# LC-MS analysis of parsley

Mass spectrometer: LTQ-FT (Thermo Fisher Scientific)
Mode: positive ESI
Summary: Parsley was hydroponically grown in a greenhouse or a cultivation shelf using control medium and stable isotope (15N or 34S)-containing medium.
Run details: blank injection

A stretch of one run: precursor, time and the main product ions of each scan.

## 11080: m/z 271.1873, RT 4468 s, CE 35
253.1934 : 100; 157.1159 : 11; 230.0184 : 7; 142.9343 : 6
171.0774 : 5; 128.9977 : 5; 155.0227 : 5; 211.1828 : 5
146.9818 : 5; 193.1953 : 5; 229.2157 : 4; 183.1383 : 4
177.1305 : 4; 111.0362 : 3; 109.0209 : 3; 249.1940 : 3

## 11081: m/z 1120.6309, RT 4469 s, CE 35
976.1766 : 100; 1063.5016 : 100; 993.2954 : 48; 968.5417 : 46
878.2233 : 35; 730.4064 : 21

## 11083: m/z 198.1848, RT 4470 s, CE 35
83.0644 : 100; 97.0469 : 88; 121.1098 : 59; 107.0657 : 51
95.0821 : 51; 81.0905 : 40; 69.0065 : 39; 93.0347 : 35
111.0886 : 31; 114.0424 : 28; 125.0813 : 28; 79.0047 : 26
128.1259 : 26; 86.0386 : 23; 180.1796 : 23; 100.0633 : 23
67.0404 : 20; 72.0682 : 19; 157.0339 : 16; 109.0438 : 15
156.0282 : 14; 71.0700 : 13; 142.1763 : 8; 181.1979 : 8
90.9067 : 7; 139.0185 : 7; 123.9854 : 6; 96.0112 : 6
122.9680 : 5; 58.0072 : 4

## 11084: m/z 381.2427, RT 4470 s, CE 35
363.3699 : 100; 362.3418 : 5; 372.3217 : 4; 346.3032 : 4
263.2105 : 4; 364.2681 : 4; 345.3724 : 4

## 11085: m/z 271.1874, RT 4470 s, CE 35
253.2057 : 100; 157.1822 : 8; 143.1174 : 8; 137.0342 : 6
171.0744 : 5; 211.1681 : 5; 225.2662 : 5; 248.1673 : 4
129.0411 : 4; 235.2146 : 4; 155.0155 : 4; 111.0185 : 4
243.2581 : 4; 95.0673 : 4; 147.1770 : 3; 197.1466 : 3
213.1794 : 3

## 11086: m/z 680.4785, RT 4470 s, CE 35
661.7994 : 100; 648.8673 : 87; 653.8022 : 75; 634.9302 : 73
662.4404 : 71; 663.4715 : 65; 505.9130 : 63; 356.1526 : 50
552.9271 : 46; 384.2435 : 42; 620.4962 : 41; 647.8470 : 40
531.5175 : 35; 566.9710 : 33; 636.5106 : 32; 577.3286 : 32
394.3531 : 31; 257.1963 : 29; 624.9020 : 28; 618.8925 : 26
291.1099 : 26; 437.5046 : 25; 671.6696 : 25; 592.6490 : 25
657.0384 : 23; 634.3212 : 23; 507.5472 : 21; 631.4101 : 20
588.8174 : 19; 294.0079 : 18; 635.7385 : 17; 621.5151 : 17
627.0726 : 16; 598.4139 : 13; 637.9266 : 9; 639.4237 : 7

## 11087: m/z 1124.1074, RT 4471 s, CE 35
991.3846 : 100; 826.3048 : 77; 992.4089 : 71; 1106.1975 : 69
990.3704 : 67; 789.8666 : 56; 1087.5322 : 50; 859.2155 : 46
1078.1870 : 43; 1116.0321 : 41; 660.0953 : 34; 872.7100 : 31
879.1943 : 26; 786.6948 : 21; 891.0155 : 18; 760.1552 : 15

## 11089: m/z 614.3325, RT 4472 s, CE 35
595.4097 : 100; 596.2632 : 91; 578.3743 : 72; 596.9324 : 62
568.0143 : 58; 599.9837 : 57; 309.2567 : 45; 572.0589 : 43
326.2547 : 34; 570.2300 : 28; 582.4338 : 28; 605.0891 : 27
269.0786 : 26; 339.2291 : 24; 195.1300 : 23; 534.2971 : 23
518.3544 : 22; 573.1911 : 21; 484.0536 : 21; 512.3289 : 21
238.1931 : 18; 493.3718 : 18; 557.9537 : 16; 519.5356 : 14
587.9302 : 14; 384.2946 : 14; 575.2162 : 14; 430.1800 : 13
483.2357 : 13; 449.2429 : 12; 418.0318 : 12; 181.1347 : 11
568.7841 : 11; 329.2656 : 11; 447.8136 : 11; 415.4980 : 11

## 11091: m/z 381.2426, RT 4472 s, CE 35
363.2835 : 100; 362.2708 : 5; 364.3579 : 4; 321.2523 : 4
335.2562 : 3

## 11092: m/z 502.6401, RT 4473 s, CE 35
484.3777 : 100; 456.3041 : 74; 485.3415 : 60; 422.4803 : 39
467.2364 : 38; 307.7036 : 38; 492.2737 : 36; 413.3800 : 35
500.6508 : 23; 268.1871 : 21; 426.9021 : 19; 209.1659 : 19
327.3018 : 19; 482.0842 : 18; 466.5320 : 17; 223.1566 : 17
429.3692 : 16; 152.9292 : 16; 189.0328 : 16; 410.7287 : 15
458.3761 : 15; 372.3249 : 15; 470.7834 : 15; 461.3740 : 15
365.0905 : 14; 438.5095 : 13; 444.2955 : 12; 161.0056 : 12
426.2245 : 11; 430.4211 : 11; 382.3098 : 10; 305.0473 : 9
306.9683 : 9; 446.2283 : 8; 420.6714 : 8; 442.2208 : 8

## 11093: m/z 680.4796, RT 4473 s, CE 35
662.3278 : 100; 648.7845 : 22; 634.2902 : 20; 609.8904 : 11
652.6506 : 11; 645.1677 : 10; 570.4649 : 9; 358.3655 : 8
577.5558 : 8; 617.3109 : 8; 653.6198 : 8; 579.6335 : 7
592.3677 : 7; 663.2567 : 7; 657.2239 : 7; 306.2297 : 6
555.1537 : 6; 560.5764 : 5; 574.0500 : 5; 672.1390 : 5
638.0532 : 4; 380.9459 : 4; 382.2909 : 4; 644.3856 : 4
639.9666 : 4; 660.2526 : 4; 651.1282 : 4; 451.0233 : 3

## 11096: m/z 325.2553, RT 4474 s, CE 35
269.2033 : 100; 268.1631 : 30; 307.1827 : 29; 247.1924 : 7
95.1091 : 3; 168.9962 : 3; 182.9695 : 3

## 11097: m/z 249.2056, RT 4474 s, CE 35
173.0208 : 100; 114.8635 : 31; 231.2175 : 14; 116.9707 : 11
174.9292 : 10; 100.8926 : 4; 193.0364 : 4; 207.9812 : 4

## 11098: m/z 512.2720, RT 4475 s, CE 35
494.4933 : 100; 493.3533 : 66; 495.3726 : 50; 452.6703 : 46
467.7926 : 36; 480.1314 : 36; 503.5932 : 31; 481.1961 : 19
390.9980 : 18; 476.4641 : 17; 254.0612 : 15; 311.1752 : 15
458.2438 : 15; 440.1586 : 14; 165.2088 : 14; 363.2098 : 14
407.4206 : 13; 190.2411 : 13; 198.0786 : 10; 483.5225 : 10
361.3820 : 10; 466.1353 : 9; 228.9849 : 9; 295.1722 : 8
423.4520 : 8; 467.1407 : 8; 352.2338 : 7; 323.1312 : 7
150.9920 : 7; 403.3378 : 7; 383.3586 : 7; 386.8193 : 7
348.8253 : 7; 356.4196 : 7; 292.3444 : 7; 406.8205 : 6

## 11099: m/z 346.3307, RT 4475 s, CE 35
298.3651 : 100; 328.2788 : 70; 310.3881 : 14; 122.0704 : 6
329.2298 : 5; 304.8827 : 4; 337.8425 : 3; 118.0899 : 3

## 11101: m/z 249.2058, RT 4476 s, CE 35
172.9850 : 100; 114.9636 : 34; 117.0093 : 17; 231.1254 : 13
208.0865 : 11; 174.9306 : 9; 100.9687 : 8; 97.0305 : 3

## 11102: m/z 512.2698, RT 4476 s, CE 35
493.2897 : 100; 494.3796 : 66; 470.6902 : 47; 441.3954 : 31
347.1682 : 29; 463.3735 : 29; 451.4807 : 24; 392.9698 : 23
502.8052 : 23; 450.5412 : 21; 454.3976 : 20; 453.4218 : 18
467.1728 : 18; 361.9122 : 18; 495.3948 : 18; 503.4073 : 15
248.9809 : 14; 346.2886 : 13; 476.3840 : 12; 415.7769 : 11
377.4446 : 11; 420.9362 : 10; 424.8181 : 10; 384.4697 : 9
469.5588 : 8; 386.4146 : 8; 383.6707 : 8; 477.0229 : 8
483.7601 : 8; 408.4138 : 8; 253.1800 : 7; 465.1141 : 7
349.2797 : 7; 321.0816 : 7; 328.2296 : 7; 294.3335 : 7

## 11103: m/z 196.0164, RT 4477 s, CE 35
154.9220 : 100; 138.0666 : 82; 138.9889 : 18; 178.1557 : 16
177.1425 : 11; 110.0535 : 8; 151.1646 : 8; 187.0355 : 6
152.0696 : 5; 183.8425 : 5; 153.0075 : 5; 95.1285 : 4
165.0133 : 4; 150.0635 : 3; 167.0637 : 3

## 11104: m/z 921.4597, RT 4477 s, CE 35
895.2114 : 100; 885.3865 : 70; 822.4931 : 61; 789.9293 : 51
814.2674 : 48; 903.7505 : 47; 857.2314 : 41; 911.6166 : 37
902.7885 : 35; 379.2825 : 35; 831.5449 : 29; 786.4330 : 21
505.5401 : 20; 636.6834 : 20; 472.2732 : 18; 432.9651 : 14
715.7089 : 11; 862.2232 : 10

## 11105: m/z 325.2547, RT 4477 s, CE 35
269.1401 : 100; 307.2356 : 29; 268.2561 : 29; 247.1834 : 9
94.9901 : 4

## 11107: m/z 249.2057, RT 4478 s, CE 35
173.0375 : 100; 115.0556 : 25; 231.1741 : 16; 208.1126 : 10
116.9868 : 10; 175.1496 : 8; 191.1949 : 7; 189.0755 : 5
221.0880 : 5; 100.9194 : 5; 226.0996 : 4; 149.1889 : 4
207.2200 : 4; 187.0412 : 3

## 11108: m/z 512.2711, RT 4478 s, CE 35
493.8527 : 100; 494.5011 : 84; 492.8191 : 74; 495.3470 : 67
475.9894 : 47; 450.9401 : 44; 256.2858 : 42; 483.2598 : 40
502.9562 : 37; 436.3998 : 34; 424.2400 : 33; 466.4798 : 29
384.3246 : 28; 383.4456 : 22; 295.1639 : 21; 322.1970 : 18
298.2785 : 15; 393.2790 : 13; 338.7986 : 11; 225.1472 : 11
391.0010 : 10; 275.2951 : 10; 161.0976 : 10; 407.2054 : 9
470.9142 : 9; 438.7878 : 9; 470.0400 : 9; 235.1626 : 9
416.1017 : 9; 281.1910 : 9; 411.2764 : 6; 463.5017 : 5
342.4105 : 5; 456.8192 : 5; 507.7645 : 4; 399.4557 : 4

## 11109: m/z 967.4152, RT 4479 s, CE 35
948.3571 : 100; 921.2611 : 68; 946.4819 : 55; 931.4799 : 44
893.7122 : 40; 939.2518 : 34; 771.9871 : 25; 857.0508 : 25
577.5415 : 22; 967.4133 : 22; 666.8737 : 18; 847.9019 : 16
948.9821 : 14; 930.3947 : 14; 923.6613 : 12; 698.6694 : 11
855.3546 : 10; 491.3198 : 8

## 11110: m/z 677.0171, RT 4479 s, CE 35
658.3160 : 100; 667.6317 : 62; 655.1797 : 61; 659.5431 : 55
668.8643 : 50; 641.2731 : 38; 332.2136 : 38; 537.0836 : 33
632.0982 : 29; 309.1165 : 29; 650.6674 : 26; 461.5325 : 23
542.2620 : 23; 437.2315 : 22; 512.9034 : 19; 656.0340 : 17
587.8041 : 16; 547.2406 : 16; 347.1634 : 15; 382.1702 : 14
628.3635 : 14; 647.8651 : 14; 523.5033 : 14; 631.1509 : 14
576.3805 : 13; 439.7362 : 13; 260.1657 : 12; 653.0457 : 12
657.0601 : 11; 618.9968 : 11; 660.3677 : 10; 432.9001 : 10
605.5259 : 10; 329.2862 : 10; 613.4898 : 9; 455.2238 : 9

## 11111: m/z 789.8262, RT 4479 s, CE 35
771.4947 : 100; 731.5656 : 47; 760.9328 : 41; 442.0045 : 39
743.1588 : 36; 611.5611 : 34; 687.3058 : 32; 769.1003 : 32
708.4930 : 24; 784.7292 : 24; 645.5555 : 21; 668.8216 : 21
397.2621 : 19; 754.0858 : 17; 762.0876 : 17; 668.1271 : 14
769.7722 : 14; 735.6400 : 14; 750.1745 : 12; 253.0274 : 12
721.5550 : 12; 703.7318 : 11; 475.5535 : 10; 413.0583 : 9
491.3013 : 8; 365.1733 : 6; 772.5617 : 5; 746.9545 : 5
356.8987 : 4

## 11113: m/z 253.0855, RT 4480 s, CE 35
150.9874 : 100; 238.2668 : 24; 152.0696 : 10; 128.9916 : 9
224.9719 : 8; 197.0203 : 6; 226.0499 : 5; 179.1058 : 4
234.8754 : 4; 123.0381 : 3

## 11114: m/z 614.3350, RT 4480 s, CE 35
596.5378 : 100; 595.5226 : 48; 597.4454 : 35; 604.7674 : 34
265.3275 : 33; 449.0680 : 32; 572.9872 : 28; 441.3939 : 25
606.5139 : 25; 569.4153 : 23; 488.2335 : 22; 412.0720 : 19
555.4419 : 18; 283.1987 : 18; 578.2844 : 16; 567.3702 : 16
415.3449 : 16; 481.5015 : 15; 348.4219 : 15; 571.3472 : 14
598.8165 : 13; 541.6912 : 13; 515.2903 : 13; 251.3007 : 13
511.2321 : 12; 395.4164 : 11; 507.7364 : 11; 295.9780 : 11
576.1873 : 10; 509.7271 : 10; 458.1124 : 10; 223.1150 : 9
509.0261 : 9; 554.4656 : 9; 327.3770 : 9; 571.9487 : 8

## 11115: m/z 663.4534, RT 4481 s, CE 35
607.3586 : 100; 551.3112 : 58; 644.8683 : 7; 495.3145 : 5
654.0554 : 5; 645.6597 : 4

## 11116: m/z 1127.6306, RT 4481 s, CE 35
1093.2131 : 100; 1090.7208 : 66; 1106.9126 : 65; 1066.0360 : 48
1081.2197 : 42; 875.0992 : 38; 999.8085 : 34; 1110.9679 : 28
1091.3302 : 23; 1046.2615 : 21

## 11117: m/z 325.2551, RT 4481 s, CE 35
269.1646 : 100; 307.2210 : 23; 268.1876 : 21; 247.2736 : 8
213.1416 : 5; 109.0255 : 3

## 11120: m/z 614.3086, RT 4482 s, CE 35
595.6467 : 100; 582.8872 : 82; 604.5374 : 81; 596.4527 : 71
591.1485 : 54; 549.8325 : 44; 584.3547 : 37; 543.4387 : 34
605.3873 : 34; 518.0538 : 32; 482.7784 : 31; 539.1657 : 31
577.6083 : 30; 597.1320 : 29; 403.2077 : 29; 485.4950 : 28
309.1689 : 27; 389.2642 : 27; 553.5521 : 26; 556.0402 : 25
533.2589 : 22; 594.9650 : 22; 527.4897 : 22; 443.0822 : 21
380.3697 : 21; 498.3552 : 20; 528.4302 : 19; 472.4345 : 18
200.9802 : 17; 522.0933 : 17; 524.4662 : 17; 317.2353 : 16
392.4215 : 16; 585.9811 : 16; 205.1505 : 15; 540.0559 : 15

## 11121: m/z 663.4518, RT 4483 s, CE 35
607.4498 : 100; 551.4166 : 57; 495.4574 : 8; 645.0995 : 7

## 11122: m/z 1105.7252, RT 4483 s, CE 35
1073.4821 : 100; 1095.1526 : 99; 1093.3474 : 64; 990.2255 : 52
1009.2955 : 37; 1058.9325 : 23; 855.4026 : 23; 626.5781 : 17
1090.3549 : 15; 845.4600 : 13; 1086.9736 : 11

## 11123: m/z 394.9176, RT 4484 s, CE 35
377.4081 : 100; 375.7474 : 4; 349.2246 : 4; 335.1619 : 3

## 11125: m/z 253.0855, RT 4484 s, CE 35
151.0354 : 100; 225.2188 : 12; 238.0376 : 12; 129.0371 : 7
152.0764 : 7; 197.1688 : 6; 182.1344 : 5; 178.9297 : 4
239.0275 : 4; 123.1430 : 4; 191.1521 : 4; 235.1061 : 4
165.0204 : 3

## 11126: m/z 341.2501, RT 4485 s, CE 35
323.2863 : 100; 121.0267 : 3; 135.1612 : 3

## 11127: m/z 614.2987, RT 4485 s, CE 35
596.4418 : 100; 595.4113 : 60; 585.7272 : 31; 515.3776 : 23
331.1422 : 22; 554.0319 : 18; 311.2443 : 16; 457.3719 : 16
545.2170 : 16; 415.3376 : 15; 611.6981 : 13; 513.5817 : 13
395.4831 : 11; 260.8356 : 10; 572.8102 : 10; 419.2458 : 10
534.6659 : 10; 591.2969 : 10; 579.2751 : 9; 472.2925 : 9
518.0492 : 9; 281.2330 : 9; 303.3756 : 9; 361.1329 : 9
409.6899 : 9; 525.5611 : 8; 263.1671 : 8; 597.2274 : 8
376.3278 : 8; 245.1607 : 8; 556.5999 : 7; 532.0950 : 7
549.0748 : 6; 560.0475 : 6; 568.6019 : 6; 564.1186 : 6

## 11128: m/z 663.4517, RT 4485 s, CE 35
607.4564 : 100; 551.2761 : 45; 495.3764 : 8; 606.8472 : 7
645.2297 : 6

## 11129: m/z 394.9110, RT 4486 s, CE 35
377.3675 : 100; 376.2560 : 31; 335.2943 : 7; 353.1013 : 5
337.1008 : 4; 332.8192 : 4; 349.2478 : 4; 380.2264 : 3
295.2697 : 3

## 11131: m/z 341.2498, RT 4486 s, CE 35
323.2650 : 100; 135.1326 : 4
